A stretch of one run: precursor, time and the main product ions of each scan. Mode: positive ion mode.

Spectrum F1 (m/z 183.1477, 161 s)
mz	RelativeIntensity
141.0481	1.000
123.0400	0.655
96.0572	0.552
105.0667	0.517
109.0620	0.517
96.0509	0.500
105.0406	0.483
142.0606	0.431
137.0491	0.345
96.0634	0.293
102.1384	0.293

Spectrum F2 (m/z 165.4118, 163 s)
mz	RelativeIntensity
103.0454	1.000
155.0385	0.721
95.0205	0.558
100.9736	0.558
95.0267	0.512
100.9800	0.488
123.0471	0.488
130.0696	0.488
155.8858	0.372
95.0329	0.256

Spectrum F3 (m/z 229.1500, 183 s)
mz	RelativeIntensity
119.0434	1.000
119.0504	0.985
125.0204	0.864
109.0686	0.818
103.0519	0.803
109.0620	0.773
119.0365	0.758
125.0275	0.682
119.0573	0.591
125.0133	0.545
103.0583	0.530
103.0454	0.515
137.0565	0.515
165.0398	0.515
109.0752	0.500
107.0419	0.485
182.0611	0.485
107.0484	0.470
111.0340	0.455
127.0453	0.455
137.0491	0.455
153.0600	0.455
95.0452	0.439
117.0562	0.439
165.0480	0.439
109.0553	0.424
111.0608	0.424
141.0481	0.424
102.9874	0.409
186.0071	0.409
111.0407	0.394
186.0157	0.394
95.0514	0.379
114.0591	0.379
141.0405	0.379
102.9810	0.364

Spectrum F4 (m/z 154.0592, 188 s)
mz	RelativeIntensity
105.0667	1.000
105.0732	0.709
105.0602	0.548
105.0797	0.290
125.0986	0.258

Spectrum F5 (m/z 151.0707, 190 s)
mz	RelativeIntensity
135.9805	1.000
135.9731	0.971
135.9879	0.514
135.9657	0.428

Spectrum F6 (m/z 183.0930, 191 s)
mz	RelativeIntensity
99.0365	1.000
99.0428	0.892
99.0302	0.541
125.0275	0.387
99.0492	0.369
100.0567	0.351
125.0346	0.324
98.0342	0.315
95.0514	0.297
102.9681	0.297
100.0631	0.270
102.9616	0.270
118.9603	0.270
135.0047	0.270
146.0548	0.270
95.0452	0.261
107.0484	0.261
118.9672	0.261
135.0121	0.261
109.0421	0.243
98.0279	0.216
100.0504	0.216
101.9203	0.216
125.0204	0.216
146.0625	0.216
101.9267	0.198
107.0550	0.198
98.0404	0.189
109.0487	0.189
142.0455	0.180
142.0530	0.162
107.0419	0.153
95.0576	0.144
146.0471	0.144
141.0481	0.135

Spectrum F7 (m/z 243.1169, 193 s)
mz	RelativeIntensity
120.0851	1.000
154.0674	0.649
111.0474	0.526
153.0522	0.498
135.0416	0.412
97.9650	0.379
139.0339	0.355
155.0702	0.355
123.0259	0.351
97.9587	0.346
137.0714	0.313
121.0754	0.280
95.0514	0.265
95.0576	0.261
133.0636	0.261
97.9713	0.256
121.0265	0.256
105.0667	0.251
102.1320	0.232

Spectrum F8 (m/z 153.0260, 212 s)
mz	RelativeIntensity
107.0419	1.000
107.0484	0.919
107.0353	0.514
107.0550	0.351

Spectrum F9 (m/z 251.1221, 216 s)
mz	RelativeIntensity
107.0813	1.000
161.0580	0.928
119.0504	0.865
111.0808	0.847
119.0850	0.712
130.0769	0.703
131.0784	0.703
117.0630	0.685
133.0929	0.631
95.0824	0.622
162.0995	0.577
145.0970	0.549
118.0684	0.532
177.1247	0.504
95.0762	0.469
189.1209	0.459
105.0667	0.450
95.0886	0.396

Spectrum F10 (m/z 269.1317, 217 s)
mz	RelativeIntensity
105.0602	1.000
105.0667	1.000
121.0964	0.602
97.0619	0.483
105.0732	0.483
105.0537	0.466
107.0813	0.458
97.0556	0.449
121.0894	0.415
130.1059	0.398
130.0986	0.390
107.0879	0.381
121.1034	0.381
117.0699	0.356
161.0500	0.356
209.1176	0.339
178.1151	0.322
109.0686	0.313
117.0630	0.305
129.0648	0.305
95.0824	0.297
136.0472	0.297
161.0580	0.297
109.0620	0.288
136.0398	0.288
106.0716	0.280
133.1002	0.280
121.0684	0.271
133.1076	0.271
148.0881	0.271
155.0623	0.271
182.0954	0.271
128.0423	0.254
209.1268	0.254
97.0682	0.246
156.1714	0.246

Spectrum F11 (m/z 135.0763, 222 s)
mz	RelativeIntensity
125.0986	1.000

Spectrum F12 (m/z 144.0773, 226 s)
mz	RelativeIntensity
115.0447	1.000
115.0515	0.778
115.0379	0.500

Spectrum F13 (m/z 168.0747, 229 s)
mz	RelativeIntensity
105.0406	1.000
151.0161	0.537
103.0454	0.481
142.0530	0.296

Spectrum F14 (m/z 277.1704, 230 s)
mz	RelativeIntensity
114.0930	1.000
130.0986	0.973
115.1265	0.946
121.0614	0.946
118.9395	0.919
119.0850	0.892
199.0743	0.892
121.0684	0.865
121.0894	0.838
125.0986	0.838
133.1002	0.838
114.0862	0.811
125.1057	0.811
168.0725	0.811
121.0964	0.784
132.0837	0.784
158.9692	0.784
158.9772	0.784
178.9722	0.757
186.0850	0.757
124.0778	0.729
124.0848	0.729
130.0914	0.729
165.0888	0.729
186.0764	0.729
211.0046	0.729
118.9464	0.703
177.0318	0.703
99.0428	0.676
105.0667	0.676
168.0807	0.676
199.0654	0.676
199.9535	0.676
210.9954	0.676
99.0365	0.648
115.1333	0.648

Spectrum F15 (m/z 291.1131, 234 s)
mz	RelativeIntensity
111.0407	1.000
111.0340	0.717
111.0474	0.707
95.0762	0.402
111.0742	0.391
173.1075	0.380
173.0991	0.370
204.0968	0.370
99.9805	0.337
112.0872	0.337
145.0893	0.337
145.0970	0.337
207.0928	0.337
95.0824	0.326
99.9868	0.326
111.0808	0.315
221.0668	0.315
112.0804	0.293
125.0630	0.272
140.0692	0.272
162.0590	0.272
204.0877	0.272
274.0518	0.272
106.0847	0.261
162.0509	0.261
190.0829	0.261
274.0414	0.261
190.0916	0.250
207.1020	0.250
105.0667	0.239
111.0541	0.239
140.0317	0.239
121.0964	0.228
203.0547	0.228
207.0837	0.228

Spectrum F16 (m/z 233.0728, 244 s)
mz	RelativeIntensity
109.1017	1.000
109.0951	0.904
109.1084	0.556
117.0562	0.467
117.0630	0.430
95.0824	0.370
109.0885	0.370
117.0699	0.341
117.0493	0.326
131.0929	0.311
122.0908	0.289
95.0886	0.274
105.0667	0.274
175.0431	0.274
95.0514	0.259
141.0405	0.259
141.0632	0.259
176.0782	0.259
141.0330	0.252
110.0991	0.237
125.0915	0.230
125.0986	0.230
131.0856	0.230
95.0762	0.222
122.0838	0.222
141.0707	0.222
175.0683	0.222
133.0929	0.215
189.1209	0.215
109.1150	0.207
176.0866	0.207
105.0732	0.200
122.0978	0.200
128.0566	0.200
176.1119	0.200
95.0452	0.193

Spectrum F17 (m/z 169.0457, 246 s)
mz	RelativeIntensity
129.0576	1.000
116.0004	0.806
117.0699	0.444
117.1524	0.417
147.9877	0.417

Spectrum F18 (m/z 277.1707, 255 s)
mz	RelativeIntensity
277.1728	1.000
97.0556	0.638
97.0619	0.564
109.0686	0.436
155.9651	0.394
175.1524	0.383
159.1134	0.372
102.1256	0.341
109.1017	0.341
159.1214	0.341
161.0500	0.341
155.9731	0.330
161.0580	0.319
175.1608	0.319
219.0695	0.319
225.0030	0.319
97.0494	0.308
101.0757	0.308
219.0789	0.308
128.9926	0.298
109.0620	0.287
109.0752	0.287
158.0896	0.287
179.0572	0.287
101.0693	0.266
102.1320	0.266
153.0679	0.266
225.0125	0.266
109.0951	0.255
128.9854	0.255
153.0600	0.255
171.0912	0.255
171.0829	0.234

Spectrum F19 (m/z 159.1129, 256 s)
mz	RelativeIntensity
129.0720	1.000
118.0615	0.895
144.0965	0.684
129.0359	0.631
103.0519	0.605

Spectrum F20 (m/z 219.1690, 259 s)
mz	RelativeIntensity
105.0667	1.000
119.0781	0.722
107.0813	0.411
133.1002	0.391
121.0964	0.387
123.1105	0.254
128.0638	0.230
109.0951	0.214
120.0921	0.198
159.1134	0.185
132.0910	0.165
122.1049	0.161
117.0630	0.157
142.0757	0.157
135.1080	0.145
161.1145	0.145

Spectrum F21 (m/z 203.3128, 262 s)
mz	RelativeIntensity
105.0667	1.000
119.0850	0.993
105.0602	0.856
145.0970	0.784
119.0781	0.777
119.0919	0.619
145.1046	0.619
105.0732	0.568
173.1242	0.568
145.0893	0.540
173.1158	0.396
173.1326	0.396
120.0781	0.360
95.0886	0.345
105.0537	0.338
107.0813	0.331
107.0879	0.324
96.0883	0.302
120.0851	0.295
95.0824	0.281
120.0712	0.273
123.1105	0.273
119.0712	0.259
123.1034	0.259
130.0769	0.259
110.1057	0.252
110.0991	0.230
145.1123	0.230
106.0454	0.223
117.0699	0.216
130.0696	0.216
146.0625	0.216
146.9080	0.216
96.0945	0.209
95.0576	0.201
95.0948	0.201

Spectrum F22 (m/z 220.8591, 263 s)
mz	RelativeIntensity
105.0667	1.000
95.0824	0.905
95.0886	0.835
105.0602	0.722
105.0732	0.646
95.0762	0.583
129.0648	0.532
119.0850	0.525
95.0948	0.506
107.0813	0.449
119.0781	0.449
129.0720	0.411
133.1002	0.386
148.1190	0.380
148.1113	0.367
129.0576	0.335
171.1161	0.329
133.0929	0.323
97.9587	0.316
107.0747	0.316
119.0919	0.316
108.0760	0.310
133.0563	0.310
131.0856	0.304
107.0879	0.297
133.0636	0.297
147.1082	0.297
108.0826	0.285
108.0693	0.272
95.1010	0.260
109.1017	0.260
121.0614	0.260
171.1078	0.260
97.9524	0.240
95.0700	0.234
99.9424	0.234

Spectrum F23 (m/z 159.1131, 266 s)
mz	RelativeIntensity
128.0566	1.000
104.0666	0.976
129.0720	0.881
98.0782	0.690
117.0630	0.595
105.0732	0.548
98.0845	0.524
103.0519	0.524
119.0781	0.500
98.0719	0.405
113.0575	0.333
155.9492	0.286

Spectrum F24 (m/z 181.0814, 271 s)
mz	RelativeIntensity
107.0550	1.000
130.0624	1.000
179.0571	0.941
117.0699	0.824
105.0341	0.559

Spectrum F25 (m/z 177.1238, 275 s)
mz	RelativeIntensity
119.0919	1.000
105.0471	0.865
118.0615	0.865
142.0757	0.811
115.0515	0.648
131.0420	0.648
145.0587	0.622
136.0990	0.432

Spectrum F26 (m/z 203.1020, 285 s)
mz	RelativeIntensity
159.0733	1.000
160.0762	0.851
115.0515	0.821
145.0663	0.597
117.0699	0.492
145.0970	0.492
106.0781	0.448
99.0365	0.433
146.9773	0.433
99.0555	0.403
99.0302	0.388
121.0614	0.388
96.0696	0.373
99.0428	0.373
114.9834	0.373
156.0603	0.373
99.0618	0.358
105.0797	0.358
100.9991	0.343
99.0492	0.299

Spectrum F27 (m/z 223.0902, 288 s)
mz	RelativeIntensity
119.0850	1.000
119.0781	0.950
105.0667	0.725
119.0919	0.638
119.0712	0.600
115.0515	0.550
105.0732	0.538
128.0638	0.525
115.0583	0.513
99.0239	0.500
146.0625	0.500
128.0710	0.462
128.0566	0.450
106.0716	0.438
105.0602	0.413
109.0951	0.413
98.9670	0.387
118.0339	0.375
121.0964	0.375
121.1034	0.375
128.0782	0.375
118.9257	0.363
99.0302	0.350
190.9946	0.350
113.9845	0.337
125.0630	0.337
133.0563	0.337
146.0548	0.337
151.0786	0.337
106.0650	0.325
135.0637	0.325
146.1085	0.325
191.1351	0.325
98.9733	0.312
109.1017	0.312
126.9666	0.312

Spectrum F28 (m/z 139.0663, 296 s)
mz	RelativeIntensity
125.0986	1.000

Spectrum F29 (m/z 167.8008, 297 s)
mz	RelativeIntensity
97.0118	1.000
97.0181	0.909
103.0519	0.818
103.0454	0.545
103.0583	0.515
97.0056	0.485
97.0244	0.424

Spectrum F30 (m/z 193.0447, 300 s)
mz	RelativeIntensity
133.0563	1.000
105.0471	0.771
118.9464	0.714
105.0667	0.686
119.0296	0.686
117.0630	0.628

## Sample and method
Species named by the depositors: Fungi
Mass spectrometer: micrOTOF
Study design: Crude extracts of fungal strains isolated from the root endosphere of various plant species across Europe were profiled by UPLC-HR-ESI-MS/MS for chemotaxonomy. Each run is a different strain grown in pure culture, so there is no designed comparison between conditions.
Preparation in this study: Crude extracts of fungal pure cultures analysed by UPLC-HR-ESI-MS/MS on a micrOTOF instrument.
Run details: method: UPLC-HR-ESI-MS/MS micrOTOF; setting: root endosphere of plants, Europe; material: crude extract of pure culture
Study: Metabolomics-based chemotaxonomy of root endophytic fungi - UPLC-HR-ESI-MS/MS dataset
